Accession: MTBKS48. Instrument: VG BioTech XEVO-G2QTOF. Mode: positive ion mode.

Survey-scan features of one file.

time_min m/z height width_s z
0.08 182.981 3.5e2 2 -
0.08 186.957 7.9e2 4 -
0.09 113.961 3.8e2 1 -
0.12 143.961 4.1e2 1 -
0.13 143.958 3.2e2 3 -
0.13 145.929 3.8e2 2 -
0.14 159.966 3.3e2 2 -
0.15 186.957 7.9e2 3 -
0.16 113.966 3.8e2 1 -
0.18 113.963 5.2e2 2 -
0.21 143.959 4.0e2 2 -
0.21 182.983 3.3e2 1 -
0.22 186.955 8.1e2 2 -
0.23 182.986 4.5e2 1 -
0.25 143.959 5.0e2 2 -
0.26 163.941 4.9e2 3 -
0.26 186.963 5.1e2 1 -
0.26 184.985 3.2e2 3 -
0.27 128.951 6.7e2 2 -
0.28 182.983 4.1e2 1 -
0.31 163.941 4.0e2 1 -
0.31 113.963 4.8e2 5 -
0.31 128.947 5.6e2 1 -
0.31 182.985 4.0e2 2 -
0.32 163.938 5.1e2 3 -
0.33 186.954 6.8e2 1 -
0.34 128.951 6.8e2 5 -
0.34 130.965 4.9e2 1 -
0.34 182.989 4.1e2 2 -
0.35 186.957 7.1e2 6 1
0.36 113.965 5.0e2 1 -
0.36 186.953 6.5e2 1 -
0.36 182.984 4.8e2 5 -
0.39 113.964 6.2e2 3 -
0.39 130.966 6.2e2 1 -
0.40 130.970 3.2e2 1 -
0.40 143.959 4.1e2 2 -
0.41 182.988 4.3e2 2 -
0.43 135.948 4.7e2 1 -
0.45 182.986 3.9e2 1 -
0.45 145.930 3.2e2 1 -
0.47 186.955 6.8e2 2 -
0.48 130.966 4.6e2 1 -
0.49 163.940 5.8e2 5 1
0.50 182.984 4.9e2 4 -
0.51 186.959 5.8e2 2 -
0.53 130.967 7.3e2 1 -
0.56 159.973 3.3e2 2 -
0.57 186.959 6.1e2 1 1
0.57 186.955 6.2e2 1 1
0.57 143.961 3.2e2 3 -
0.58 182.987 3.9e2 2 -
0.60 186.954 6.6e2 1 -
0.60 145.930 3.5e2 2 -
0.62 130.966 4.6e2 5 -
0.62 163.941 4.1e2 1 -
0.62 143.959 3.6e2 2 -
0.63 163.937 5.2e2 2 -
0.63 182.983 3.2e2 3 -
0.64 128.950 5.6e2 3 -
0.65 135.945 6.9e2 8 -
0.65 163.940 6.1e2 1 -
0.66 143.961 3.3e2 1 -
0.66 113.964 5.3e2 2 -
0.67 182.985 3.6e2 1 -
0.67 186.956 7.0e2 3 -
0.67 159.967 3.2e2 2 -
0.68 146.163 5.0e2 1 -
0.69 163.941 4.1e2 1 -
0.69 129.023 5.6e2 1 -
0.70 182.965 4.9e2 1 -
0.71 134.999 4.5e2 1 -
0.71 151.951 3.9e2 1 -
0.71 221.931 3.8e2 0 -
0.71 105.003 8.8e2 4 -
0.71 240.913 6.2e2 1 -
0.71 225.988 4.2e2 1 -
0.71 158.015 3.5e2 1 -
0.71 183.962 6.2e2 2 -
0.71 218.986 4.3e2 2 -
0.72 268.953 3.6e2 1 -
0.72 125.986 8.6e2 3 -
0.72 224.994 4.8e2 2 -
0.72 244.911 3.4e2 2 -
0.72 242.914 6.8e2 1 -
0.72 184.962 4.9e2 3 -
0.72 214.918 3.7e2 1 -
0.73 153.033 7.0e2 2 -
0.73 133.999 6.3e2 2 -
0.73 184.957 5.4e2 1 -
0.73 157.014 4.0e2 1 -
0.73 183.965 5.3e2 1 -
0.73 130.967 4.7e2 1 -
0.73 116.985 4.0e2 3 -
0.73 157.018 3.4e2 2 -
0.73 151.949 5.5e2 4 -
0.73 133.996 4.3e2 1 -
0.73 115.988 3.3e2 1 -
0.74 134.996 6.4e2 3 -
0.74 134.002 5.9e2 1 -
